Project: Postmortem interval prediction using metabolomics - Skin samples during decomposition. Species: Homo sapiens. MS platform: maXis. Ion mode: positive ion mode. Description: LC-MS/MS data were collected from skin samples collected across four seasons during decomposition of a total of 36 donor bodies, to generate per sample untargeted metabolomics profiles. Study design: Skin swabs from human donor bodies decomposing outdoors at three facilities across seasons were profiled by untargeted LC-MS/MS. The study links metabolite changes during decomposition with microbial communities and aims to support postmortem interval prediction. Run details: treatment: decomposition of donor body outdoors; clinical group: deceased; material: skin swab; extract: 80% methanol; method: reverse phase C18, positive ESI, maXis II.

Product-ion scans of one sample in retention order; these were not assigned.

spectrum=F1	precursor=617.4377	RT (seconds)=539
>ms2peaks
    93.075|16
    95.072|10
    101.092|12
    143.106|16
    151.074|12
    166.162|9
    171.105|11
    174.096|8
    183.113|8
    185.120|11
    187.094|9
    203.177|8
    223.095|9
    254.124|12
    265.082|14
    293.161|8
    317.116|12
    319.241|8
    333.167|8
    335.196|9
    393.341|11
    395.342|9
    409.358|8
    411.333|8
    412.369|12
    413.371|11
    415.211|8
    463.352|9
    483.429|11
    559.399|8
    593.391|9
    600.444|9
    614.472|8
    615.394|11
    615.439|12
    617.440|100
END

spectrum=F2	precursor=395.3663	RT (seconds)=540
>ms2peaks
    80.936|29
    95.076|70
    95.089|34
    105.069|36
    117.069|43
    119.079|36
    133.049|39
    133.086|31
    133.101|28
    145.086|39
    157.076|47
    159.118|64
    165.090|43
    173.120|37
    185.133|65
    187.085|42
    187.161|52
    202.149|47
    207.210|31
    213.156|45
    214.164|54
    221.149|41
    224.157|39
    253.193|53
    255.202|48
    267.187|27
    268.189|42
    269.180|36
    275.238|41
    315.279|42
    323.203|33
    337.089|57
    377.181|42
    377.241|31
    378.338|30
    393.326|100
END

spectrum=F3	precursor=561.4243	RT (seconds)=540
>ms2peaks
    95.081|49
    118.094|51
    160.080|51
    189.133|48
    206.099|30
    236.205|35
    247.176|56
    249.193|58
    250.242|22
    255.236|100
    257.141|63
    261.105|76
    262.253|90
    271.120|25
    277.170|35
    280.256|50
    282.282|18
    303.190|17
    305.164|58
    335.279|32
    336.077|25
    345.317|41
    391.303|30
    420.370|36
    430.357|33
    493.107|28
    503.305|27
    523.446|25
    542.667|17
    546.581|29
    558.310|25
    558.423|38
    558.479|19
    559.310|65
    559.361|18
    559.405|43
END

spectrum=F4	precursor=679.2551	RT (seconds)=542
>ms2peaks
    125.063|9
    135.080|7
    143.111|10
    163.155|10
    183.103|8
    184.071|11
    197.153|7
    236.133|8
    243.098|12
    247.235|8
    263.230|7
    305.179|7
    315.153|7
    337.045|7
    337.102|63
    338.098|23
    363.174|9
    365.133|100
    366.114|15
    366.143|26
    379.249|9
    383.150|7
    391.207|9
    394.199|8
    437.409|9
    465.367|8
    495.239|8
    495.280|16
    551.275|9
    608.419|7
    663.461|8
    665.478|10
    675.461|9
    677.416|15
    677.448|13
    677.487|8
END

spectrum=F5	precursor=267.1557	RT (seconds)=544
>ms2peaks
    95.087|11
    213.173|10
    249.242|13
    267.156|100
END

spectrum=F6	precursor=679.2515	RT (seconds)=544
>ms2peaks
    93.070|6
    95.086|6
    123.039|5
    125.055|7
    129.093|7
    149.065|5
    150.093|5
    151.082|6
    163.112|6
    164.122|6
    179.104|7
    183.101|6
    197.114|8
    199.160|11
    237.142|6
    243.032|7
    243.180|6
    268.160|9
    295.202|6
    337.096|39
    338.062|6
    338.107|26
    363.265|6
    365.139|100
    366.133|33
    375.732|5
    380.366|7
    401.232|6
    496.199|5
    531.391|7
    551.317|6
    663.479|5
    676.483|5
    676.571|5
    677.430|9
    677.514|16
END

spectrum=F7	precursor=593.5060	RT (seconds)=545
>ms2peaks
    105.067|5
    113.065|6
    145.102|5
    149.128|5
    165.095|5
    165.131|7
    167.092|8
    183.051|7
    183.095|12
    189.180|4
    195.105|5
    197.073|4
    199.168|17
    235.164|5
    249.141|8
    261.181|5
    263.240|7
    277.178|11
    293.184|7
    294.217|5
    295.190|34
    295.252|5
    296.204|5
    297.237|5
    310.292|9
    314.215|6
    338.271|5
    364.132|8
    395.383|5
    411.344|5
    421.349|5
    532.428|5
    575.409|4
    591.401|5
    591.503|6
    593.508|100
END

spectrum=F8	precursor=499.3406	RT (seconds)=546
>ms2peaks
    215.107|9
    227.115|9
    261.109|8
    269.133|7
    299.239|7
    334.295|6
    425.391|5
    443.333|11
    457.325|10
    461.278|6
    479.310|6
    483.414|7
    496.400|18
    499.345|100
END

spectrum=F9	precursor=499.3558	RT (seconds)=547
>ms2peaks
    95.086|28
    99.047|20
    129.089|19
    157.164|34
    176.115|4
    177.110|25
    193.124|20
    194.127|23
    196.109|33
    215.043|29
    215.103|100
    225.125|14
    245.006|13
    245.136|5
    256.138|20
    258.961|21
    365.140|21
    421.373|12
    495.981|12
    496.409|16
END

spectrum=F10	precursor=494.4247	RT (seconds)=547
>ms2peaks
    95.075|14
    99.012|9
    99.044|39
    101.057|17
    105.071|11
    108.076|8
    133.055|12
    133.075|4
    133.099|13
    145.099|10
    147.114|9
    157.105|21
    163.058|14
    163.086|13
    164.086|8
    175.113|19
    176.118|9
    191.120|6
    193.119|100
    194.114|7
    199.090|9
    213.763|7
    229.134|7
    234.183|8
    241.040|3
    246.798|8
    297.272|15
    297.289|18
    337.811|8
    349.265|8
    353.279|9
    365.182|4
    393.348|9
    487.754|7
    489.806|5
    492.368|5
END

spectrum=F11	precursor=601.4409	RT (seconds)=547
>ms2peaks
    119.085|8
    123.097|8
    133.081|6
    167.109|6
    170.106|5
    187.151|5
    213.120|8
    227.182|5
    261.103|7
    263.207|4
    267.188|4
    272.165|6
    277.186|7
    297.287|6
    317.051|5
    317.168|86
    318.180|15
    319.162|6
    320.208|4
    341.184|5
    345.199|9
    355.283|5
    366.140|4
    389.169|5
    395.276|5
    395.376|6
    411.349|25
    411.368|23
    412.330|5
    412.362|9
    413.304|5
    479.251|7
    598.466|7
    599.394|11
    599.449|14
    601.442|100
END

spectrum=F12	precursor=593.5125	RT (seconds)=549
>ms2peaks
    167.108|3
    179.114|7
    183.105|4
    188.985|3
    195.096|4
    199.167|15
    205.123|5
    240.135|3
    251.139|5
    257.021|3
    267.254|3
    277.182|4
    284.265|3
    293.210|4
    295.181|19
    305.231|6
    306.161|4
    307.155|3
    309.116|4
    309.156|4
    311.275|3
    319.241|4
    338.084|3
    367.144|4
    467.312|3
    495.444|3
    527.397|6
    557.261|3
    573.509|4
    576.495|3
    579.346|3
    590.835|6
    591.435|8
    591.486|3
    591.552|4
    593.510|100
END

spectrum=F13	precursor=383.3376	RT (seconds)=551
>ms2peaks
    95.089|58
    97.104|67
    109.098|54
    121.080|43
    139.145|25
    145.099|67
    149.123|41
    153.094|61
    153.134|51
    163.144|100
    164.087|19
    165.130|48
    172.110|47
    175.107|73
    191.182|41
    207.204|40
    208.148|48
    215.150|68
    219.208|42
    247.216|31
    247.948|18
    270.027|40
    272.194|44
    313.279|66
    326.252|54
    340.371|24
    363.342|49
    381.250|41
    381.345|37
END

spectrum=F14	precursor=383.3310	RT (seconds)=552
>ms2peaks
    135.120|19
    149.097|17
    180.204|10
    228.182|14
    243.269|13
    247.128|11
    247.241|40
    247.823|12
    257.178|31
    287.272|10
    321.287|25
    328.231|13
    338.344|17
    351.193|15
    381.057|22
    381.145|18
    381.185|23
    381.351|8
    383.332|100
END

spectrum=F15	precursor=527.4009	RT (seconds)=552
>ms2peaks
    147.118|16
    163.115|12
    172.107|10
    188.139|15
    193.123|16
    194.174|10
    199.149|13
    222.124|9
    223.157|10
    224.172|13
    243.126|51
    244.144|14
    245.748|7
    269.178|13
    309.217|9
    321.267|9
    339.274|12
    414.349|8
    445.354|4
    491.396|15
    510.425|15
    510.490|15
    511.370|8
    524.371|8
    524.426|12
    525.353|28
    525.410|11
    527.408|100
END

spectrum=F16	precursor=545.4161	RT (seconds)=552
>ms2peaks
    97.103|20
    151.099|13
    164.105|16
    169.101|13
    180.091|13
    181.137|19
    183.109|14
    183.132|14
    192.117|13
    199.145|12
    199.168|14
    226.210|5
    233.060|15
    233.109|63
    234.128|14
    258.142|14
    259.130|10
    261.140|25
    263.139|17
    263.167|11
    263.260|24
    275.191|11
    284.233|18
    289.194|4
    291.193|22
    300.282|5
    303.180|12
    323.149|5
    325.183|5
    338.101|8
    341.264|11
    525.358|11
    525.449|14
    543.392|16
    543.493|14
    545.410|100
END

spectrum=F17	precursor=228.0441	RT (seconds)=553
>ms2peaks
    129.098|19
    155.070|13
    199.061|16
    228.048|100
END

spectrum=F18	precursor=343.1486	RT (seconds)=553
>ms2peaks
    105.027|26
    163.077|100
    164.072|18
    212.094|10
    231.143|19
    254.994|6
    341.035|9
    341.224|28
END

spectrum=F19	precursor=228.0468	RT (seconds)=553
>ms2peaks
    95.083|20
    127.114|4
    155.975|7
    159.110|31
    209.152|24
    228.046|100
END

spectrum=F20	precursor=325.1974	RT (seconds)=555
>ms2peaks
    143.113|18
    173.092|3
    227.167|18
    232.133|14
    325.196|100
END

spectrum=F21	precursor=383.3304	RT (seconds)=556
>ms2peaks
    111.099|8
    120.082|9
    149.045|4
    157.096|5
    174.133|8
    178.089|7
    183.111|7
    195.106|8
    201.127|9
    227.125|7
    263.156|6
    274.708|5
    283.146|6
    381.333|6
    381.363|7
    383.328|100
END

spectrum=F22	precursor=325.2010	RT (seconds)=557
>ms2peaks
    205.109|65
    307.122|100
    309.197|54
END

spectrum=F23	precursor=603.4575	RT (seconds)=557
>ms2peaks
    109.063|8
    115.069|8
    131.092|10
    141.100|12
    187.060|5
    187.087|5
    189.111|6
    224.097|6
    241.198|6
    263.202|10
    274.129|10
    283.262|10
    289.145|8
    293.130|7
    309.196|7
    317.161|7
    318.180|11
    319.068|12
    319.190|100
    320.182|11
    321.201|5
    325.216|8
    338.116|9
    345.212|5
    365.132|21
    369.294|11
    412.369|5
    413.380|7
    414.389|5
    427.155|6
    457.341|6
    594.638|6
    600.496|9
    601.369|6
    601.445|16
    603.457|75
END

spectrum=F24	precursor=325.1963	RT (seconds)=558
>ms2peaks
    256.874|7
    269.134|5
    325.200|100
END

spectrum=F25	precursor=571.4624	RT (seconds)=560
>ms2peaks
    151.074|5
    153.135|5
    161.096|4
    175.128|4
    176.132|4
    182.106|4
    199.142|3
    221.117|4
    230.163|3
    233.079|4
    239.165|3
    247.167|6
    261.094|4
    261.143|12
    271.186|4
    277.224|5
    283.150|6
    283.253|4
    289.172|4
    317.219|4
    319.178|5
    337.105|4
    345.176|5
    383.324|4
    397.705|3
    411.281|13
    411.360|100
    411.904|4
    412.362|41
    413.359|10
    557.510|5
    569.477|4
END

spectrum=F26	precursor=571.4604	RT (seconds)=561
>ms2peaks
    137.101|9
    181.126|13
    213.162|11
    227.209|9
    239.115|7
    253.149|13
    261.067|9
    261.135|11
    262.128|15
    271.247|9
    279.193|14
    280.231|8
    287.191|8
    289.273|10
    299.167|12
    299.223|11
    309.273|13
    312.181|11
    327.265|13
    337.096|8
    343.018|9
    383.364|12
    408.373|9
    411.362|100
    412.205|8
    412.300|14
    412.372|26
    413.370|15
    485.063|7
    536.409|8
    537.417|11
    550.450|7
    551.459|9
    568.447|12
    569.436|8
    569.512|7
END

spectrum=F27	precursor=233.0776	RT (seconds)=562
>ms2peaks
    226.810|15
    233.078|100
END

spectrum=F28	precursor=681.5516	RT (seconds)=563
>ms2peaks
    99.078|5
    125.063|6
    149.135|5
    174.121|6
    183.108|6
    219.139|5
    239.137|7
    243.075|5
    333.710|6
    337.099|71
    338.058|8
    338.109|18
    339.194|5
    347.253|5
    356.223|7
    363.218|5
    365.082|21
    365.131|100
    366.143|28
    367.138|9
    367.250|5
    368.140|5
    370.191|6
    371.237|5
    399.219|6
    401.218|6
    402.223|7
    411.316|6
    445.194|5
    496.400|5
    607.392|5
    623.478|6
    632.969|5
    666.659|5
    679.547|72
    681.550|60
END

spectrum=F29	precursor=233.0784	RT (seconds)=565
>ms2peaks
    146.998|4
    185.876|6
    215.062|10
    233.079|100
END

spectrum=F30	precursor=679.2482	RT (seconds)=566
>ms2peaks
    153.098|4
    171.091|3
    283.266|33
    284.267|5
    334.315|3
    337.001|3
    337.101|35
    338.084|4
    338.113|15
    361.226|4
    365.075|19
    365.137|100
    366.137|31
    367.142|6
    379.248|6
    380.254|3
    391.256|3
    395.279|5
    423.283|3
    643.473|4
    676.298|3
    676.517|7
    676.593|11
    677.461|3
    677.545|18
END

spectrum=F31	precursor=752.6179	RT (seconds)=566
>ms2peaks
    83.062|4
    115.118|5
    117.091|8
    195.133|8
    207.213|3
    215.166|3
    226.244|3
    227.200|100
    228.214|15
    251.239|6
    252.160|5
    259.209|4
    262.241|8
    263.221|5
    272.207|6
    291.150|5
    291.223|4
    307.188|4
    313.268|3
    315.257|5
    326.209|4
    364.275|3
    419.283|5
    423.359|4
    425.210|4
    431.311|4
    443.319|6
    473.133|4
    591.561|4
    692.490|4
    713.414|4
    715.564|5
    749.551|4
    749.616|4
    750.600|4
    752.621|44
END

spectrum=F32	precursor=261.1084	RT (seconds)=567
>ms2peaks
    121.052|8
    219.011|6
    227.160|7
    245.230|8
    261.108|100
END

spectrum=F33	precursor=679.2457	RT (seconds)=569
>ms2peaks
    127.137|5
    156.053|5
    188.162|5
    217.198|6
    223.119|5
    233.140|7
    251.171|5
    263.202|6
    273.148|8
    283.261|41
    284.189|6
    284.270|13
    285.272|6
    290.212|5
    308.272|5
    337.034|5
    337.111|27
    338.108|22
    361.228|7
    365.134|100
    365.200|5
    366.096|8
    366.134|17
    367.129|8
    377.239|7
    380.231|8
    392.249|5
    397.279|5
    641.508|6
    676.480|5
    676.550|6
    676.613|19
    677.431|7
    677.465|11
    677.525|16
    677.584|14
END

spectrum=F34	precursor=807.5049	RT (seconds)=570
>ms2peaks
    160.116|7
    192.077|5
    224.182|5
    254.210|5
    269.136|6
    283.244|6
    284.261|4
    313.180|4
    327.199|5
    337.105|56
    337.207|4
    338.027|8
    338.084|15
    339.099|6
    381.228|4
    381.267|12
    382.260|6
    399.305|4
    493.164|4
    493.195|4
    493.241|6
    493.296|12
    493.384|100
    494.323|9
    494.386|48
    495.395|12
    509.286|4
    512.378|5
    680.438|4
    727.419|4
    788.510|5
    791.617|5
    803.445|4
    803.549|4
    805.549|6
    805.635|4
END

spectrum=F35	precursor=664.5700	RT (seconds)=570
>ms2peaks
    109.104|8
    159.118|13
    183.118|10
    207.205|10
    223.115|10
    227.198|100
    228.200|11
    233.154|10
    249.131|9
    251.127|12
    269.250|9
    270.239|10
    283.261|22
    284.264|13
    311.268|10
    313.229|10
    325.265|14
    338.108|10
    347.173|14
    356.221|9
    363.288|9
    365.122|10
    383.220|11
    411.344|13
    439.196|10
    449.400|9
    479.461|10
    625.441|15
    626.432|21
    648.569|9
    655.451|9
    661.507|14
    662.231|11
    662.507|26
    662.580|17
    664.576|39
END

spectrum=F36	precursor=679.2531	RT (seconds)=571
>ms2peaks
    111.115|3
    143.106|3
    149.100|3
    168.114|5
    183.095|3
    189.126|4
    213.126|4
    229.134|3
    253.161|4
    267.157|4
    269.251|4
    283.230|7
    283.258|22
    284.264|6
    327.224|3
    335.194|4
    337.105|67
    338.107|16
    339.088|5
    343.227|5
    361.232|4
    363.297|3
    365.131|100
    366.079|5
    366.135|24
    368.110|3
    379.234|5
    383.336|4
    399.312|3
    400.333|3
    423.360|4
    467.293|4
    676.520|6
    676.588|10
    677.468|9
    677.539|23
END

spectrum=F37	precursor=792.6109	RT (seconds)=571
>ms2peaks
    99.064|34
    109.090|38
    121.028|37
    164.141|31
    205.113|29
    207.102|32
    225.072|29
    227.206|29
    232.820|36
    235.163|30
    255.162|33
    259.157|38
    276.196|38
    301.207|32
    309.271|100
    310.282|54
    321.249|26
    325.182|27
    326.271|30
    349.174|35
    376.304|28
    376.350|39
    391.223|40
    433.292|45
    447.198|27
    464.325|28
    483.268|30
    483.299|31
    515.363|30
    521.287|27
    629.500|29
    736.509|30
    773.347|26
    789.625|30
    790.586|53
    790.649|39
END

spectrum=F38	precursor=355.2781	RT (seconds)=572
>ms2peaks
    221.133|16
    222.909|6
    231.088|16
    355.279|100
END

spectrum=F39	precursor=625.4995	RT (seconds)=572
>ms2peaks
    95.079|10
    119.088|10
    167.095|13
    175.132|8
    183.101|26
    188.135|10
    198.984|8
    211.095|14
    214.057|12
    229.216|15
    245.191|10
    247.194|13
    267.186|9
    269.148|9
    275.148|10
    277.168|14
    279.185|9
    281.192|13
    291.200|8
    295.191|20
    299.238|10
    317.166|14
    329.197|11
    337.099|12
    342.325|13
    458.392|9
    563.374|8
    575.482|8
    590.485|8
    606.566|10
    609.425|10
    622.568|8
    623.383|8
    623.463|14
    623.519|10
    625.498|100
END

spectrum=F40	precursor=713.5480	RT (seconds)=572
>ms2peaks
    106.078|12
    111.078|7
    115.062|9
    115.080|13
    117.090|7
    165.085|6
    175.140|16
    212.138|8
    215.144|9
    227.207|11
    233.173|15
    242.201|7
    262.121|8
    291.207|7
    365.086|6
    373.229|7
    403.223|7
    415.247|6
    429.267|11
    430.268|6
    447.287|9
    448.300|7
    455.283|8
    465.249|7
    485.314|8
    506.336|11
    541.390|7
    548.406|9
    561.356|7
    564.380|6
    681.685|6
    692.637|6
    710.597|14
    711.505|7
    711.551|11
    713.550|100
END
